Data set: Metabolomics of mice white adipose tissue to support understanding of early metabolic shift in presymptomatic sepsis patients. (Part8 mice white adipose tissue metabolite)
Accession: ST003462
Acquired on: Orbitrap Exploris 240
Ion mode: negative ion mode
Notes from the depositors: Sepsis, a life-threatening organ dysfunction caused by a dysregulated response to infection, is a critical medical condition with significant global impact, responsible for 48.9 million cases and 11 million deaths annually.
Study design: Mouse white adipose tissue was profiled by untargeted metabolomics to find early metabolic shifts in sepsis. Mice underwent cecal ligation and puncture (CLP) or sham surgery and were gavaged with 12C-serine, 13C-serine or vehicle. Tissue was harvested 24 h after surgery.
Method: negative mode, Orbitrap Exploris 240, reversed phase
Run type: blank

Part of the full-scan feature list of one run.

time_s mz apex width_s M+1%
793 212.921 7.2e4 45 -
793 747.692 5.2e4 323 -
793 535.807 4.1e4 15 -
793 168.836 3.2e4 14 -
793 335.881 2.8e4 8 -
793 602.765 2.8e4 9 -
793 181.977 2.6e4 3 -
793 466.796 2.6e4 5 -
793 251.915 4.8e4 78 -
793 187.889 4.4e4 28 -
793 265.148 4.3e4 34 -
793 191.946 3.9e4 3 -
793 130.984 3.3e4 16 -
793 324.846 2.7e4 5 -
794 219.951 1.2e5 4 -
794 320.834 3.1e4 11 -
794 134.875 2.5e4 5 -
795 157.863 3.4e4 5 -
795 507.875 3.3e4 7 -
795 330.899 3.2e4 19 -
795 146.884 3.8e4 27 -
795 594.838 3.3e4 35 -
795 483.792 3.1e4 22 -
795 318.891 2.7e4 4 -
796 200.859 9.5e4 3 -
796 312.836 5.6e4 4 -
796 199.851 4.2e4 6 -
796 216.870 4.2e4 40 -
796 186.934 3.4e4 34 -
796 173.876 3.2e4 16 -
796 181.907 3.0e4 16 -
796 187.873 2.5e4 7 -
797 241.914 7.8e4 4 -
797 294.954 5.0e4 55 -
797 104.929 4.9e4 36 -
797 83.931 4.9e4 25 -
797 544.818 4.2e4 7 -
797 463.890 4.1e4 40 -
797 271.874 4.0e4 36 -
797 365.884 3.8e4 19 -
797 230.905 2.7e4 7 -
797 562.778 2.7e4 9 -
797 606.788 2.6e4 10 -
797 219.951 1.1e5 4 -
797 418.846 4.3e4 4 -
797 162.934 3.8e4 34 -
797 119.033 3.3e4 9 -
797 408.843 2.8e4 10 -
797 324.908 2.6e4 9 -
797 131.935 2.6e4 9 -
797 432.182 2.6e4 5 -
798 318.798 4.0e4 70 -
798 141.936 3.7e4 47 -
798 398.887 3.7e4 11 -
798 141.868 3.3e4 6 -
798 172.894 3.3e4 22 -
798 576.862 3.1e4 4 -
798 167.924 2.9e4 7 -
798 337.875 2.5e4 7 -
799 384.935 4.2e4 13 -
799 597.791 3.5e4 12 -
799 218.868 3.3e4 9 -
799 100.905 3.2e4 5 -
799 437.814 3.1e4 11 -
799 319.890 3.0e4 11 -
800 248.922 3.7e4 16 -
800 182.902 3.6e4 37 -
800 402.851 2.8e4 5 -
801 384.874 4.0e4 8 -
801 191.946 3.2e4 9 -
801 214.880 3.0e4 9 -
801 262.858 3.0e4 3 -
801 488.808 2.7e4 5 -
801 176.949 4.6e4 65 -
801 333.864 3.1e4 13 -
801 330.886 3.0e4 8 -
801 134.988 2.8e4 10 -
802 308.864 4.9e4 159 -
802 330.827 3.2e4 17 -
802 598.855 2.7e4 11 -
803 302.874 3.9e4 70 -
803 284.878 3.6e4 19 -
803 147.939 3.5e4 22 -
803 246.908 3.4e4 7 -
803 237.959 2.6e4 4 -
803 178.961 3.1e4 22 -
803 136.892 3.0e4 5 -
803 128.871 3.0e4 5 -
803 138.899 2.9e4 5 -
803 259.872 2.8e4 7 -
803 261.881 2.6e4 5 -
804 539.825 3.7e4 11 -
804 403.849 2.8e4 9 -
804 181.977 2.5e4 7 -
805 228.897 4.1e4 15 -
805 522.776 3.8e4 32 -
805 271.874 3.5e4 8 -
805 507.876 3.2e4 6 -
805 641.777 3.2e4 8 -
805 328.890 2.6e4 6 -
805 251.938 3.6e4 16 -
806 218.952 4.9e4 133 -
806 305.870 3.5e4 20 -
807 312.837 4.8e4 9 -
807 201.867 4.3e4 10 -
807 136.906 3.2e4 18 -
807 173.876 3.1e4 6 -
807 630.765 2.7e4 7 -
807 260.902 2.7e4 5 -
807 102.933 8.9e4 6 -
807 617.768 4.7e4 14 -
807 519.778 4.5e4 41 -
807 89.941 3.8e4 57 -
807 756.741 3.8e4 5 -
807 451.808 3.7e4 6 -
807 290.890 3.6e4 5 -
807 556.720 3.6e4 15 -
807 256.868 3.5e4 30 -
807 204.974 3.5e4 61 -
807 550.799 3.4e4 57 -
808 244.884 3.3e4 26 -
808 602.765 3.2e4 47 -
808 394.817 3.2e4 16 -
808 342.825 3.0e4 14 -
808 657.717 2.8e4 5 -
809 860.678 3.7e4 24 -
809 608.735 3.6e4 8 -
809 246.908 2.7e4 3 -
809 624.707 4.4e4 38 -
809 172.894 3.3e4 26 -
810 790.696 4.1e4 22 -
810 372.900 3.9e4 36 -
810 100.953 3.7e4 15 -
810 778.711 3.5e4 5 -
810 261.881 3.1e4 5 -
810 167.924 2.8e4 22 -
810 155.897 5.0e4 32 -
810 195.855 2.6e4 9 -
811 216.871 4.2e4 10 -
811 522.777 3.5e4 6 -
811 220.945 3.2e4 18 -
812 278.890 4.8e4 81 -
812 204.018 4.7e4 34 -
812 250.884 4.1e4 24 -
812 535.807 4.0e4 56 -
812 576.862 3.8e4 12 -
812 500.784 3.2e4 8 -
812 766.696 2.9e4 5 -
812 166.994 4.6e4 94 -
812 342.854 4.3e4 16 -
812 288.936 4.1e4 18 -
812 123.911 3.4e4 21 -
812 337.876 3.3e4 4 -
812 182.902 3.0e4 10 -
812 816.710 2.6e4 5 -
812 130.939 2.6e4 11 -
813 320.834 2.9e4 19 -
813 191.937 2.6e4 9 -
813 209.929 2.6e4 16 -
814 462.877 6.3e4 19 -
814 748.724 3.9e4 28 -
814 365.884 3.5e4 6 -
814 679.704 2.6e4 17 -
814 276.896 4.1e4 36 -
814 147.942 3.4e4 18 -
814 764.695 2.7e4 7 -
815 206.855 3.0e4 5 -
816 102.934 8.1e4 11 -
816 219.951 1.2e5 7 -
816 312.836 6.5e4 5 -
816 597.790 4.3e4 10 -
816 117.000 3.3e4 11 -
817 175.962 6.1e4 52 -
817 669.749 4.7e4 53 -
817 557.871 3.6e4 12 -
817 404.955 3.4e4 18 -
817 141.936 3.3e4 11 -
817 114.949 3.0e4 7 -
817 130.940 2.4e4 5 -
818 294.880 3.9e4 24 -
818 611.717 3.3e4 14 -
818 327.907 2.9e4 11 -
818 159.887 4.9e4 38 -
818 515.823 4.7e4 22 -
818 218.868 3.6e4 5 -
818 228.897 3.6e4 18 -
819 538.826 4.0e4 31 -
819 83.931 4.0e4 13 -
819 403.849 3.4e4 8 -
819 507.876 3.2e4 15 -
819 330.899 3.1e4 16 -
819 488.808 2.8e4 14 -
819 193.997 2.8e4 15 -
820 860.678 3.8e4 31 -
820 355.849 3.5e4 18 -
820 417.849 3.4e4 13 -
820 208.977 3.1e4 8 -
820 257.906 3.0e4 8 -
820 493.819 3.0e4 6 -
820 306.908 2.7e4 7 -
